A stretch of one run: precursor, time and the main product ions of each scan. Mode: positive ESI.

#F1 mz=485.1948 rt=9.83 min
<peaks>
- 179.024  58
- 196.992  171
- 211.054  132
- 267.101  176
- 293.133  92
- 371.192  66
- 385.168  930
- 386.209  193
- 411.139  61
- 429.214  999
- 430.197  280
- 435.210  162
- 467.222  918
- 468.221  292
</peaks>

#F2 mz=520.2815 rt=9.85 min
<peaks>
- 184.042  251
- 475.139  41
- 476.145  56
- 485.196  36
- 485.710  35
- 502.311  999
- 503.290  243
</peaks>

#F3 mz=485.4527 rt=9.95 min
<peaks>
- 178.997  84
- 197.016  150
- 211.001  127
- 267.068  145
- 293.108  82
- 385.166  830
- 386.164  255
- 403.165  66
- 429.183  999
- 430.198  321
- 435.168  173
- 436.212  68
- 467.230  972
- 468.230  344
</peaks>

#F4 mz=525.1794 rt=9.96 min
<peaks>
- 245.958  204
- 246.949  126
- 247.929  36
- 448.202  33
- 480.184  42
- 507.228  999
- 508.209  250
- 509.192  57
</peaks>

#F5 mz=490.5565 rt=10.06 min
<peaks>
- 230.021  30
- 256.055  41
- 292.068  39
- 436.271  225
- 437.280  65
- 454.261  899
- 455.242  241
- 456.240  63
- 472.270  999
- 473.279  275
- 474.282  48
</peaks>

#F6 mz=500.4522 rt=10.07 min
<peaks>
- 224.005  374
- 257.218  33
- 400.199  66
- 482.192  999
- 483.178  401
- 484.222  74
</peaks>

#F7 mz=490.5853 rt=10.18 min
<peaks>
- 274.093  32
- 292.079  63
- 436.240  190
- 437.198  47
- 454.266  740
- 455.281  265
- 456.287  46
- 471.231  35
- 472.247  999
- 473.242  247
- 474.247  58
</peaks>

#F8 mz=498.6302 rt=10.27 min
<peaks>
- 236.138  95
- 285.121  40
- 421.180  135
- 422.185  32
- 453.178  198
- 454.143  48
- 455.167  32
- 480.354  999
- 481.331  255
- 482.269  98
</peaks>

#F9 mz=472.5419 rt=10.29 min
<peaks>
- 216.151  35
- 291.215  53
- 316.074  76
- 423.192  36
- 435.179  36
- 438.212  43
- 439.223  35
- 440.263  93
- 453.310  116
- 454.265  999
- 455.284  355
- 456.243  114
</peaks>

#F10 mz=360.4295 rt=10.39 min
<peaks>
- 130.081  31
- 156.054  47
- 170.046  35
- 175.151  148
- 177.142  89
- 186.044  77
- 288.144  36
- 332.210  324
- 333.143  52
- 342.160  999
- 343.153  254
</peaks>

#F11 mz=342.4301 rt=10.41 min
<peaks>
- 130.046  97
- 156.012  111
- 173.147  95
- 187.125  96
- 213.146  249
- 255.119  121
- 274.115  144
- 281.075  121
- 283.134  112
- 286.070  176
- 288.112  999
- 289.090  162
- 300.114  698
- 324.179  96
</peaks>

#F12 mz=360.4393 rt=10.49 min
<peaks>
- 156.068  44
- 170.080  49
- 175.144  177
- 177.136  95
- 186.035  55
- 288.098  33
- 332.190  326
- 333.188  99
- 342.148  999
- 343.144  234
</peaks>

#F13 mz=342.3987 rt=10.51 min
<peaks>
- 187.131  84
- 213.086  261
- 224.019  93
- 227.175  98
- 234.025  69
- 253.138  90
- 281.157  70
- 283.113  161
- 286.079  120
- 288.115  999
- 289.087  82
- 300.103  563
- 301.082  86
- 324.069  149
</peaks>

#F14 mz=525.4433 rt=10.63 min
<peaks>
- 229.178  384
- 271.190  846
- 300.212  205
- 318.287  219
- 393.313  195
- 465.321  139
- 479.220  220
- 480.180  258
- 491.481  609
- 493.190  183
- 505.280  133
- 507.206  837
- 508.229  394
- 509.391  999
</peaks>

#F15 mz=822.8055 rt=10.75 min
<peaks>
- 266.043  87
- 384.155  917
- 385.152  181
- 400.147  469
- 401.148  83
- 402.165  70
- 545.238  178
- 546.294  66
- 561.179  320
- 562.178  82
- 645.259  474
- 646.207  136
- 661.228  999
- 662.212  342
</peaks>

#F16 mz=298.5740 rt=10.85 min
<peaks>
- 136.960  226
- 150.928  48
- 173.053  145
- 183.049  301
- 203.239  80
- 219.053  133
- 223.084  102
- 239.053  158
- 257.803  470
- 261.277  205
- 279.219  999
- 280.214  430
- 283.177  85
- 296.366  159
</peaks>

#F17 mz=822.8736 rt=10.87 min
<peaks>
- 384.189  100
- 400.146  119
- 561.166  81
- 563.172  70
- 599.238  56
- 603.187  47
- 645.255  44
- 661.278  257
- 662.288  74
- 663.260  999
- 736.262  68
- 764.266  969
- 765.273  375
- 766.294  98
</peaks>

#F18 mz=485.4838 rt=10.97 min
<peaks>
- 179.013  36
- 196.952  31
- 291.068  45
- 385.154  108
- 427.180  133
- 429.179  88
- 435.182  54
- 436.343  31
- 453.175  52
- 467.240  999
- 468.233  355
</peaks>

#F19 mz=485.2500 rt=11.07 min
<peaks>
- 196.999  80
- 211.051  91
- 230.195  67
- 267.091  108
- 385.193  464
- 386.150  123
- 395.187  45
- 427.220  51
- 429.198  534
- 430.186  105
- 435.230  81
- 439.238  50
- 467.219  999
- 468.237  297
</peaks>

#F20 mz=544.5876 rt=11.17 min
<peaks>
- 173.097  72
- 175.066  190
- 215.048  75
- 269.130  111
- 377.278  999
- 378.306  321
- 393.318  402
- 394.268  125
- 411.320  176
- 485.171  241
- 486.165  90
- 511.254  76
- 525.267  187
- 526.193  84
</peaks>

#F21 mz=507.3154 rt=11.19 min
<peaks>
- 165.010  156
- 218.993  387
- 269.089  120
- 349.085  88
- 365.157  127
- 369.209  74
- 375.140  59
- 415.215  250
- 431.218  196
- 443.163  72
- 447.205  67
- 449.234  999
- 475.187  253
- 477.176  93
</peaks>

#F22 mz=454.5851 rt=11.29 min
<peaks>
- 218.083  42
- 230.048  317
- 231.052  56
- 256.044  102
- 258.090  39
- 286.108  43
- 298.095  68
- 436.277  999
- 437.290  295
- 438.252  66
</peaks>

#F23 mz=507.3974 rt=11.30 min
<peaks>
- 345.013  351
- 350.142  556
- 367.297  393
- 375.305  424
- 386.999  321
- 415.210  521
- 449.201  959
- 462.286  339
- 463.107  313
- 475.290  582
- 480.075  377
- 488.250  613
- 489.139  999
- 490.317  370
</peaks>

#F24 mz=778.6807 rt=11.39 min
<peaks>
- 266.131  63
- 356.138  353
- 370.183  111
- 384.167  211
- 517.183  286
- 518.216  97
- 531.180  167
- 545.190  283
- 546.197  78
- 559.155  72
- 617.203  999
- 618.201  296
- 631.229  242
- 706.196  70
</peaks>

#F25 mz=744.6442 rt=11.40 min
<peaks>
- 250.071  149
- 266.044  142
- 322.086  198
- 384.159  410
- 385.162  153
- 411.188  164
- 483.202  736
- 484.143  135
- 511.181  934
- 512.209  277
- 545.228  185
- 583.218  999
- 584.162  252
- 645.218  428
</peaks>

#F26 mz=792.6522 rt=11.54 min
<peaks>
- 266.098  99
- 298.037  97
- 370.150  297
- 384.148  476
- 385.166  152
- 531.214  745
- 532.156  171
- 545.211  108
- 559.166  712
- 560.147  155
- 631.208  999
- 632.211  279
- 645.219  455
- 646.211  131
</peaks>

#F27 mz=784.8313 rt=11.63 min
<peaks>
- 234.098  118
- 244.081  409
- 245.095  48
- 262.074  999
- 263.141  100
- 362.106  214
- 495.167  57
- 523.176  183
- 524.234  96
- 525.247  52
- 540.685  53
- 541.121  157
- 623.199  86
- 756.356  147
</peaks>

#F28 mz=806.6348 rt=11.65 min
<peaks>
- 266.107  138
- 284.110  54
- 384.130  953
- 385.147  170
- 386.132  51
- 402.030  32
- 545.196  321
- 546.121  49
- 645.224  999
- 646.244  322
- 647.260  40
- 787.281  34
</peaks>

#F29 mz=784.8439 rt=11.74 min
<peaks>
- 234.040  68
- 244.073  469
- 245.078  61
- 262.079  999
- 263.106  121
- 362.141  162
- 495.192  35
- 523.225  260
- 524.198  56
- 541.092  171
- 542.214  41
- 623.207  66
- 756.284  98
</peaks>

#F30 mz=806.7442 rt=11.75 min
<peaks>
- 266.024  116
- 284.055  42
- 384.152  869
- 385.136  250
- 386.178  34
- 545.177  345
- 546.204  95
- 645.249  999
- 646.218  271
- 647.259  50
</peaks>

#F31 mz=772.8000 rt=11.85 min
<peaks>
- 266.049  129
- 350.175  418
- 351.131  62
- 384.131  990
- 385.146  186
- 402.169  61
- 511.214  283
- 512.204  100
- 545.174  175
- 546.189  69
- 611.272  999
- 612.249  304
- 645.227  519
- 646.268  173
</peaks>

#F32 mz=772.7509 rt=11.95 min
<peaks>
- 266.106  111
- 350.162  401
- 351.172  87
- 384.149  876
- 385.144  207
- 402.156  56
- 511.238  360
- 512.212  79
- 545.201  212
- 546.202  53
- 611.257  999
- 612.245  309
- 645.246  444
- 646.262  147
</peaks>

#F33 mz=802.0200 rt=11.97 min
<peaks>
- 784.386  999
- 785.287  488
</peaks>

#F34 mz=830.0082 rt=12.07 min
<peaks>
- 244.086  184
- 262.086  237
- 523.214  45
- 540.803  45
- 541.165  146
- 542.211  35
- 784.337  999
- 785.307  343
- 786.316  52
</peaks>

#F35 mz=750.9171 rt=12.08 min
<peaks>
- 210.122  283
- 228.074  378
- 244.102  999
- 245.089  106
- 262.058  819
- 263.128  213
- 328.183  125
- 362.198  147
- 489.204  249
- 507.201  136
- 523.252  123
- 541.201  215
- 589.266  117
- 722.377  150
</peaks>

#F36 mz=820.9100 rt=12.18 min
<peaks>
- 266.049  59
- 384.132  204
- 385.104  69
- 398.161  531
- 399.149  108
- 400.220  32
- 545.199  89
- 559.196  205
- 560.245  66
- 659.280  999
- 660.230  287
- 661.241  56
</peaks>

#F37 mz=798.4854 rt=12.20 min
<peaks>
- 234.114  109
- 244.117  751
- 245.126  81
- 258.105  503
- 262.085  999
- 263.074  121
- 276.080  438
- 376.207  145
- 523.191  93
- 537.228  310
- 538.184  106
- 637.275  109
- 751.391  87
- 770.339  161
</peaks>

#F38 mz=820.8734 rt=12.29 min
<peaks>
- 266.067  69
- 280.134  40
- 384.131  285
- 385.173  72
- 398.193  623
- 399.186  146
- 400.148  51
- 545.218  134
- 559.190  260
- 560.228  85
- 561.163  44
- 659.281  999
- 660.222  338
- 661.224  117
</peaks>

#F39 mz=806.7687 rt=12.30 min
<peaks>
- 266.110  115
- 284.084  34
- 384.134  803
- 385.146  210
- 386.196  32
- 402.189  59
- 545.228  388
- 546.221  104
- 645.261  999
- 646.234  319
- 647.207  57
</peaks>

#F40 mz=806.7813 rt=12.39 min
<peaks>
- 266.098  124
- 284.062  47
- 384.162  870
- 385.193  186
- 402.161  61
- 545.202  365
- 546.238  114
- 645.258  999
- 646.222  348
- 647.255  52
</peaks>

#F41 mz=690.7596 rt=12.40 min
<peaks>
- 218.097  53
- 232.057  88
- 350.138  720
- 351.162  140
- 364.188  509
- 365.173  112
- 368.128  77
- 463.242  398
- 464.251  77
- 477.292  123
- 491.232  132
- 577.290  999
- 578.276  257
- 579.359  56
</peaks>

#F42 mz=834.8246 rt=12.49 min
<peaks>
- 280.059  75
- 298.117  31
- 398.168  622
- 399.139  156
- 412.181  340
- 413.241  75
- 559.234  224
- 560.274  33
- 573.232  88
- 574.222  54
- 575.189  31
- 673.273  999
- 674.249  284
- 675.304  72
</peaks>

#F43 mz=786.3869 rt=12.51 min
<peaks>
- 234.090  158
- 244.109  561
- 262.085  768
- 266.074  177
- 364.193  386
- 384.140  610
- 398.174  188
- 523.188  275
- 525.183  310
- 541.142  211
- 625.271  999
- 626.273  245
- 645.230  263
- 784.342  215
</peaks>

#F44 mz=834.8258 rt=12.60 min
<peaks>
- 266.091  36
- 280.111  105
- 398.172  677
- 399.194  150
- 412.186  425
- 413.182  155
- 559.208  297
- 560.223  88
- 573.193  141
- 574.245  53
- 673.267  999
- 674.265  337
- 675.276  86
- 815.261  30
</peaks>

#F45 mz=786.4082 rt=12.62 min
<peaks>
- 244.124  714
- 262.094  999
- 362.156  176
- 364.200  289
- 384.158  601
- 398.203  147
- 523.215  336
- 525.270  252
- 541.149  312
- 545.220  138
- 625.265  768
- 626.309  181
- 645.263  189
- 784.304  235
</peaks>

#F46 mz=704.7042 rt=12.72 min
<peaks>
- 232.149  231
- 250.112  108
- 350.182  690
- 351.185  220
- 364.172  864
- 365.160  204
- 368.143  98
- 382.177  84
- 477.252  593
- 478.219  125
- 577.271  889
- 578.282  258
- 591.259  999
- 592.241  199
</peaks>

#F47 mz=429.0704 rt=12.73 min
<peaks>
- 241.182  134
- 257.173  66
- 269.217  70
- 285.183  123
- 287.179  270
- 303.207  56
- 305.181  73
- 341.254  66
- 365.289  109
- 383.310  358
- 393.292  333
- 394.299  83
- 411.274  999
- 412.247  147
</peaks>

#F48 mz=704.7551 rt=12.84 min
<peaks>
- 232.122  158
- 250.138  51
- 350.130  40
- 364.196  970
- 365.186  230
- 382.179  71
- 477.261  317
- 478.240  44
- 591.291  999
- 592.308  260
</peaks>

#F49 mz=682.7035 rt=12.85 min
<peaks>
- 200.085  33
- 210.118  999
- 211.127  82
- 228.134  486
- 229.118  60
- 342.178  66
- 455.228  203
- 456.272  47
- 473.182  95
- 569.301  317
- 570.272  80
- 654.375  82
- 655.345  67
</peaks>

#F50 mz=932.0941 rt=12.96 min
<peaks>
- 350.194  159
- 368.182  71
- 477.269  74
- 495.273  68
- 577.311  999
- 578.283  387
- 579.249  59
- 595.286  299
- 596.258  94
- 704.371  199
- 705.406  95
- 722.362  52
- 804.453  560
- 805.404  153
</peaks>

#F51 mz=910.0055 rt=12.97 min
<peaks>
- 328.215  120
- 455.269  375
- 456.242  146
- 472.746  64
- 473.216  306
- 555.321  199
- 600.376  84
- 654.408  150
- 681.775  70
- 682.338  999
- 683.316  234
- 700.374  165
- 701.299  70
- 782.456  187
</peaks>

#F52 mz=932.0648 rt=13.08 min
<peaks>
- 350.155  97
- 368.213  67
- 477.287  87
- 495.247  74
- 577.309  999
- 578.279  364
- 579.303  67
- 595.322  287
- 596.297  74
- 704.405  212
- 705.381  68
- 722.406  38
- 804.474  525
- 805.468  169
</peaks>

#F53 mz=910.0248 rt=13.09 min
<peaks>
- 328.171  156
- 455.246  533
- 456.210  119
- 472.501  52
- 473.200  310
- 555.285  332
- 556.411  49
- 573.151  68
- 600.290  54
- 654.319  129
- 682.341  999
- 683.309  234
- 700.385  255
- 782.453  158
</peaks>

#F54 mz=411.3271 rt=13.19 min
<peaks>
- 173.073  102
- 175.095  88
- 191.074  263
- 213.108  66
- 215.134  135
- 231.129  56
- 267.115  87
- 309.140  31
- 323.214  35
- 391.193  43
- 393.251  999
- 394.255  281
</peaks>

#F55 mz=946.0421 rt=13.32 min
<peaks>
- 364.153  99
- 477.329  86
- 491.300  84
- 577.305  419
- 578.308  139
- 591.310  999
- 592.304  432
- 593.321  92
- 595.322  116
- 609.303  344
- 718.434  266
- 736.451  70
- 818.442  664
- 819.447  268
</peaks>

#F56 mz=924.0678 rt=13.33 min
<peaks>
- 328.167  95
- 455.265  334
- 469.240  277
- 473.243  243
- 486.785  95
- 487.238  256
- 569.292  272
- 682.351  297
- 683.330  140
- 696.350  999
- 697.322  273
- 714.381  215
- 715.178  85
- 796.441  244
</peaks>

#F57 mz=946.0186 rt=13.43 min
<peaks>
- 350.168  91
- 364.187  69
- 368.142  69
- 577.299  385
- 578.282  115
- 591.315  999
- 592.276  389
- 593.242  68
- 595.333  82
- 609.327  395
- 704.383  85
- 718.414  132
- 818.456  841
- 819.428  211
</peaks>

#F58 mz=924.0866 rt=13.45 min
<peaks>
- 427.149  110
- 455.263  418
- 469.313  446
- 473.202  289
- 487.193  376
- 488.176  147
- 569.271  190
- 668.328  176
- 682.314  433
- 696.374  999
- 697.435  355
- 700.291  120
- 714.314  200
- 796.529  174
</peaks>

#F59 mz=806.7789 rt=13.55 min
<peaks>
- 266.110  124
- 284.104  45
- 384.178  832
- 385.179  201
- 386.140  35
- 402.187  47
- 545.216  373
- 546.192  125
- 645.255  999
- 646.221  280
- 647.261  68
- 790.552  81
</peaks>

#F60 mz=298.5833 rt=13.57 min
<peaks>
- 102.101  559
- 116.078  376
- 145.147  489
- 180.049  492
- 185.085  497
- 198.960  671
- 201.180  419
- 238.084  226
- 245.147  461
- 253.115  237
- 263.192  481
- 279.152  362
- 280.184  999
- 287.116  344
</peaks>

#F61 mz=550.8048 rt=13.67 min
<peaks>
- 282.291  73
- 294.265  999
- 295.284  232
- 300.274  195
- 301.292  32
- 532.477  77
</peaks>

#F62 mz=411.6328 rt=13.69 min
<peaks>
- 173.118  478
- 191.072  249
- 227.099  331
- 229.167  424
- 269.138  868
- 270.125  277
- 271.172  352
- 285.156  999
- 287.139  467
- 341.131  301
- 353.189  793
- 354.269  430
- 393.279  884
- 395.259  837
</peaks>

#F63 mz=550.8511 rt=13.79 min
<peaks>
- 282.290  85
- 283.183  35
- 294.247  999
- 295.259  233
- 300.262  175
- 507.262  47
- 532.500  86
- 533.444  32
</peaks>

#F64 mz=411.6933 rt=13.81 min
<peaks>
- 173.078  395
- 185.107  251
- 213.037  344
- 251.172  300
- 267.154  378
- 269.136  713
- 285.115  431
- 287.168  287
- 353.245  501
- 354.207  465
- 365.281  344
- 393.259  999
- 394.245  354
- 395.251  348
</peaks>

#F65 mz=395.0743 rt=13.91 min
<peaks>
- 251.141  373
- 253.186  153
- 267.148  144
- 268.142  525
- 269.208  537
- 270.182  151
- 293.180  313
- 307.198  220
- 311.173  894
- 312.195  193
- 325.205  141
- 335.255  166
- 377.260  999
- 378.266  244
</peaks>

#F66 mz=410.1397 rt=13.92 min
<peaks>
- 227.123  112
- 241.167  101
- 251.180  115
- 267.127  158
- 269.136  249
- 283.152  96
- 284.112  999
- 285.146  530
- 287.171  281
- 325.237  116
- 335.202  136
- 341.224  138
- 391.147  120
- 393.263  420
</peaks>

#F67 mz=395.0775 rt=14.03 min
<peaks>
- 211.120  131
- 251.118  270
- 267.166  142
- 268.157  217
- 269.147  301
- 293.194  458
- 307.234  170
- 311.202  738
- 312.196  111
- 325.219  197
- 375.303  160
- 376.307  104
- 377.253  999
- 378.259  127
</peaks>

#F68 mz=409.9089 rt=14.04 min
<peaks>
- 189.096  149
- 217.047  82
- 229.129  105
- 267.174  82
- 283.152  285
- 284.131  154
- 285.152  999
- 286.155  156
- 297.183  121
- 311.168  125
- 325.187  110
- 339.152  300
- 340.219  104
- 393.321  95
</peaks>

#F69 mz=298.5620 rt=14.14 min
<peaks>
- 142.865  437
- 156.957  271
- 167.084  480
- 171.085  262
- 186.927  192
- 187.150  228
- 219.084  999
- 226.022  430
- 261.115  487
- 263.053  629
- 268.179  266
- 279.102  651
- 279.994  459
- 281.210  410
</peaks>

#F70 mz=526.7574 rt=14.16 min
<peaks>
- 263.138  35
- 270.267  999
- 271.256  185
- 282.256  57
- 283.232  49
- 300.232  191
- 301.221  54
- 327.135  75
- 328.148  36
- 427.267  41
- 485.201  35
- 507.215  78
- 508.390  55
- 509.412  96
</peaks>

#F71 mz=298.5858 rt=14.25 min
<peaks>
- 112.900  432
- 151.111  151
- 178.990  449
- 182.053  386
- 253.096  988
- 264.272  959
- 270.209  999
- 279.208  259
- 282.115  518
</peaks>

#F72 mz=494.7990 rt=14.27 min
<peaks>
- 270.322  999
- 271.313  151
- 283.113  189
- 323.168  121
- 381.060  137
- 395.276  218
- 433.204  120
- 443.486  124
- 449.292  257
- 451.292  232
- 476.262  159
- 477.296  225
- 478.125  152
- 478.395  239
</peaks>

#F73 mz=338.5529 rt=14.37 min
<peaks>
- 111.105  64
- 135.119  98
- 149.149  59
- 163.139  87
- 177.161  52
- 191.132  60
- 205.197  58
- 226.219  60
- 254.266  69
- 268.262  59
- 303.297  847
- 304.265  164
- 321.290  999
- 322.309  210
</peaks>

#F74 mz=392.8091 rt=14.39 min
<peaks>
- 149.029  946
- 150.011  65
- 166.996  254
- 209.093  64
- 225.218  109
- 249.102  70
- 253.157  63
- 267.145  203
- 268.107  999
- 269.107  218
- 279.064  453
- 281.084  111
- 373.165  119
- 375.316  61
</peaks>

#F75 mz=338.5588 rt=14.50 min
<peaks>
- 111.134  65
- 123.118  59
- 135.167  147
- 149.121  112
- 163.145  77
- 191.213  60
- 205.181  79
- 226.233  64
- 240.166  62
- 247.164  62
- 303.289  999
- 304.312  199
- 321.252  954
- 322.255  192
</peaks>

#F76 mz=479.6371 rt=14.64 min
<peaks>
- 184.074  319
- 197.017  316
- 215.045  999
- 217.072  106
- 239.109  151
- 248.191  64
- 298.095  63
- 353.140  150
- 354.138  86
- 375.299  84
- 433.304  89
- 445.065  74
- 447.194  73
- 460.167  63
</peaks>

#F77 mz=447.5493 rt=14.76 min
<peaks>
- 167.007  61
- 172.146  72
- 196.076  70
- 197.112  51
- 200.038  999
- 318.204  87
- 336.192  70
- 401.141  76
- 402.251  50
- 403.046  145
- 403.341  151
- 428.230  71
- 429.358  381
- 430.397  170
</peaks>

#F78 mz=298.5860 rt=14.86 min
<peaks>
- 146.957  389
- 163.084  342
- 181.053  273
- 250.803  578
- 252.113  47
- 253.017  77
- 267.029  714
- 269.150  999
- 270.230  36
- 278.147  373
- 279.741  719
- 280.019  195
- 282.206  61
</peaks>

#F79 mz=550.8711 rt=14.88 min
<peaks>
- 294.270  39
- 297.318  54
- 298.352  999
- 299.290  218
- 300.338  97
- 343.172  49
- 419.243  34
- 470.312  44
- 505.302  48
- 531.355  61
- 533.203  63
- 534.190  50
- 534.403  36
- 535.353  164
</peaks>

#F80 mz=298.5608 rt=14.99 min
<peaks>
- 111.083  283
- 113.147  999
- 158.928  523
- 176.957  244
- 195.209  822
- 227.053  400
- 251.866  349
- 254.084  451
- 261.027  746
- 269.334  440
- 270.301  147
- 281.085  648
- 282.271  211
- 296.300  198
</peaks>

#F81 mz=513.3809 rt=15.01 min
<peaks>
- 255.103  329
- 283.263  319
- 309.230  99
- 327.137  489
- 466.354  151
- 467.354  203
- 469.331  202
- 477.368  478
- 478.341  148
- 493.326  99
- 494.348  152
- 495.324  642
- 496.335  260
- 511.185  999
</peaks>

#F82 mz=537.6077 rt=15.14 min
<peaks>
- 213.158  202
- 227.010  244
- 255.117  999
- 256.098  182
- 298.344  160
- 425.147  199
- 469.191  151
- 477.430  225
- 481.262  150
- 491.434  454
- 493.351  286
- 497.222  330
- 519.340  507
- 520.301  150
</peaks>

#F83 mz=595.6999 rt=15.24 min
<peaks>
- 213.096  78
- 255.096  229
- 271.132  193
- 313.132  999
- 314.139  172
- 509.231  50
</peaks>

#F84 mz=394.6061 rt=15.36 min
<peaks>
- 134.124  999
- 135.093  92
- 252.147  43
- 282.179  64
- 322.232  305
- 323.225  392
- 324.185  50
</peaks>

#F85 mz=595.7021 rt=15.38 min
<peaks>
- 213.099  42
- 255.140  487
- 256.121  72
- 271.107  232
- 287.014  43
- 313.148  999
- 314.120  163
- 315.184  40
- 426.085  34
- 509.137  83
- 551.227  55
- 576.465  39
- 577.257  47
- 578.233  35
</peaks>

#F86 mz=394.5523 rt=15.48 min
<peaks>
- 134.083  999
- 135.120  110
- 251.212  58
- 267.200  77
- 268.156  562
- 269.157  223
- 282.180  105
- 308.241  66
- 322.210  282
- 323.229  451
- 324.195  97
- 335.227  155
- 336.285  66
- 337.164  48
</peaks>

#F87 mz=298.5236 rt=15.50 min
<peaks>
- 107.084  124
- 127.959  326
- 163.143  76
- 170.052  154
- 181.110  69
- 184.147  467
- 210.958  102
- 219.116  730
- 224.991  158
- 252.116  221
- 254.166  999
- 268.147  715
- 279.028  277
- 280.176  153
</peaks>

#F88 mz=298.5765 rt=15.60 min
<peaks>
- 133.177  412
- 179.084  322
- 199.928  840
- 225.115  311
- 225.989  183
- 250.960  985
- 255.178  203
- 268.209  368
- 278.866  217
- 279.090  146
- 280.085  999
</peaks>

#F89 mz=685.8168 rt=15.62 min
<peaks>
- 385.928  375
- 428.331  735
- 515.383  562
- 558.209  459
- 595.398  855
- 611.428  427
- 615.317  470
- 640.391  999
- 652.400  547
- 665.279  489
- 666.742  746
- 668.431  514
- 681.308  524
- 683.357  865
</peaks>

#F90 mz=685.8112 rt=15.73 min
<peaks>
- 313.146  491
- 364.709  502
- 371.158  578
- 372.332  443
- 429.307  750
- 515.390  821
- 530.147  468
- 612.309  463
- 613.492  479
- 640.275  532
- 653.334  589
- 660.491  579
- 666.377  874
- 683.492  999
</peaks>

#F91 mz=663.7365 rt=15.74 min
<peaks>
- 336.127  49
- 481.216  30
- 495.206  266
- 496.217  182
- 497.251  39
- 549.260  112
- 550.350  30
- 551.279  849
- 552.268  352
- 553.283  85
- 607.293  999
- 608.286  299
- 646.344  32
</peaks>

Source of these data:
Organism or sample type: Fungi
Instrument: amaZon X
Preparation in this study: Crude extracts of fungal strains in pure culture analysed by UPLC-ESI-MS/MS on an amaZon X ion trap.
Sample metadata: material: crude extract of pure fungal culture; method: UPLC-ESI-MS/MS, amaZon X; setting: root endosphere isolate
Title: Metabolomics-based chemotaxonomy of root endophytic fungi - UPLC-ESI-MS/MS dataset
